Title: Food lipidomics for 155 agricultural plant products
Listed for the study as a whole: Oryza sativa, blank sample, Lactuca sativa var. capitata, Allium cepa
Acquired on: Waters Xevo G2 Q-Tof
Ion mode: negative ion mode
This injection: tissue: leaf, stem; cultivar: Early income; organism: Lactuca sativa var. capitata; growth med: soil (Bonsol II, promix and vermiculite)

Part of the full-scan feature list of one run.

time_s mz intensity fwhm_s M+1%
453 961.752 3.6e2 1 -
453 951.515 6.0e2 2 -
453 935.723 2.8e2 3 -
453 685.476 2.1e2 1 -
454 673.470 3.4e2 2 -
454 969.780 3.0e2 4 -
454 122.035 2.1e2 1 -
454 802.569 1.6e2 2 -
454 871.627 1.9e2 3 -
454 709.640 5.5e2 2 -
454 957.768 2.3e2 2 -
454 1421.967 2.0e2 2 -
454 684.619 6.5e2 4 -
454 945.756 5.7e2 2 -
454 1116.889 2.7e2 2 -
454 127.051 2.6e2 3 -
454 827.572 2.0e2 2 -
455 684.628 5.1e2 3 -
455 197.806 3.8e2 5 -
455 952.519 3.7e2 3 -
455 793.445 3.5e2 3 -
455 142.884 3.2e2 1 -
455 320.717 2.2e2 2 -
455 1424.959 1.9e2 2 93
455 169.872 1.6e2 2 -
455 1115.844 2.3e2 2 -
455 1140.881 2.2e2 2 -
455 1095.857 1.8e2 3 -
455 938.556 4.1e2 2 -
455 1444.945 1.7e2 2 -
455 694.449 6.9e2 5 -
455 842.585 3.3e2 1 -
455 182.836 2.5e2 2 -
456 670.456 4.6e2 1 -
456 137.007 2.0e2 2 -
456 970.766 2.3e2 1 -
456 953.535 2.2e2 3 -
456 820.542 1.7e2 1 -
456 691.442 5.0e2 2 -
456 955.760 4.9e2 3 -
456 758.445 1.8e2 2 -
457 826.565 1.8e2 3 -
457 1423.983 1.6e2 2 -
457 144.881 4.9e2 2 -
457 945.723 3.3e2 3 -
457 699.497 2.4e2 1 -
457 160.843 1.9e2 2 -
457 938.543 4.6e2 7 -
457 142.883 3.3e2 4 -
457 1443.946 1.7e2 1 -
457 134.034 1.6e2 2 -
458 536.440 2.8e2 2 -
458 957.766 2.1e2 2 -
458 109.037 3.9e2 2 -
458 109.047 2.3e2 2 -
458 320.713 1.7e2 2 -
459 757.454 2.8e2 3 -
459 734.465 2.0e2 2 -
459 1423.969 1.8e2 1 -
459 939.504 3.4e2 1 -
459 124.052 2.7e2 1 -
459 698.487 2.9e2 2 -
459 956.763 2.0e2 3 -
459 138.024 1.8e2 1 -
459 691.432 3.3e2 5 -
459 938.520 2.6e2 1 -
459 1447.953 2.2e2 1 135
459 951.524 2.2e2 2 -
459 763.449 1.7e2 3 -
459 144.885 1.6e2 2 -
460 697.488 6.1e2 3 -
460 756.455 1.7e2 3 -
460 195.811 4.6e2 1 -
460 162.066 1.8e2 1 -
461 197.809 4.5e2 6 -
461 747.606 2.7e2 2 -
461 139.049 2.4e2 2 -
461 780.467 1.6e2 1 -
461 697.479 5.1e2 8 -
461 667.429 1.7e2 1 -
462 793.440 4.2e2 1 -
462 970.788 2.1e2 1 -
462 959.758 3.3e2 1 -
462 144.881 3.2e2 3 -
462 673.486 3.1e2 3 -
463 187.940 2.0e2 6 -
463 1445.921 2.1e2 2 -
463 139.004 2.1e2 2 -
463 106.040 1.9e2 7 -
463 969.772 3.6e2 4 -
463 136.053 1.8e2 3 -
464 142.880 3.6e2 5 -
464 124.053 1.8e2 4 -
464 322.716 2.0e2 1 -
465 939.528 2.4e2 3 -
465 756.434 2.3e2 4 -
465 120.055 2.5e2 2 -
465 123.055 2.1e2 5 -
465 673.477 3.7e2 3 -
466 187.944 3.7e2 1 -
466 691.436 3.3e2 4 -
466 1141.895 2.4e2 2 -
466 802.564 1.8e2 3 -
466 633.613 2.3e2 2 -
466 485.287 1.8e2 2 -
467 137.035 2.9e2 1 -
467 139.011 2.4e2 1 -
467 698.501 2.3e2 2 -
467 134.036 1.6e2 2 -
467 320.718 2.5e2 2 -
467 322.717 3.5e2 1 -
467 758.462 2.7e2 2 -
467 669.456 6.9e2 7 -
467 673.463 3.7e2 1 -
468 694.450 3.8e2 2 -
468 144.882 3.1e2 2 -
468 661.670 2.4e2 2 -
468 952.506 1.6e2 2 -
468 197.807 5.0e2 2 -
468 698.481 3.1e2 1 -
468 322.714 2.4e2 1 -
468 937.548 3.2e2 2 -
468 1021.812 2.5e2 2 -
469 791.421 2.6e2 1 -
469 535.548 5.7e2 5 -
469 937.529 3.8e2 12 -
469 674.486 1.9e2 3 -
469 957.780 3.6e2 3 -
469 970.767 3.6e2 2 -
469 219.848 2.6e2 4 -
469 975.816 2.6e2 3 -
469 148.051 1.8e2 3 -
470 769.435 3.2e2 5 -
470 216.910 2.0e2 3 -
471 747.607 4.1e2 2 -
471 938.550 2.4e2 5 -
471 199.806 2.2e2 3 -
471 1449.947 2.1e2 3 -
471 938.526 3.1e2 3 -
472 195.808 5.8e2 2 -
472 669.446 5.8e2 2 -
472 970.791 3.4e2 2 -
472 180.838 6.7e2 6 -
472 562.561 3.1e2 1 -
472 960.742 2.9e2 2 -
472 142.886 2.0e2 2 -
472 694.463 4.8e2 5 -
472 112.998 3.1e2 3 -
473 951.517 2.8e2 6 -
473 121.037 1.9e2 2 -
474 969.783 3.3e2 6 -
474 758.471 1.7e2 3 -
474 983.776 2.0e2 1 -
474 485.282 1.9e2 2 -
474 134.035 2.5e2 4 -
474 106.038 1.9e2 4 -
474 137.004 1.7e2 2 -
475 696.467 6.2e2 4 -
475 673.481 3.0e2 9 -
475 187.944 2.1e2 1 -
475 199.807 1.7e2 1 -
476 1117.891 5.2e2 4 -
476 120.056 2.0e2 2 -
476 123.051 1.7e2 1 -
476 694.453 5.1e2 3 -
476 134.038 1.6e2 2 -
476 106.042 3.0e2 4 -
476 670.449 2.8e2 1 -
476 1118.885 4.9e2 4 -
476 197.811 3.8e2 2 -
477 769.427 2.5e2 5 -
477 121.043 2.1e2 1 -
477 144.879 3.4e2 1 -
477 985.805 1.8e2 3 -
477 124.051 1.7e2 2 -
477 696.472 6.7e2 2 -
477 961.760 3.9e2 3 -
477 983.792 3.2e2 1 -
477 698.478 2.4e2 2 -
477 973.789 5.7e2 2 -
478 123.054 2.0e2 1 -
478 135.049 1.9e2 2 -
478 937.533 3.4e2 1 -
478 961.778 5.6e2 1 -
478 197.807 5.2e2 1 -
478 691.463 2.9e2 2 -
478 793.440 2.8e2 3 -
478 670.462 2.3e2 2 -
478 148.049 2.1e2 2 -
478 1119.901 1.6e2 1 -
479 123.056 2.8e2 4 -
479 962.761 3.9e2 2 -
479 988.784 2.7e2 2 -
479 697.476 3.7e2 2 -
479 802.564 3.1e2 2 -
479 195.809 2.0e2 2 -
479 753.435 1.7e2 1 -
479 694.449 6.9e2 2 -
479 136.052 2.2e2 2 -
480 819.540 3.1e2 2 -
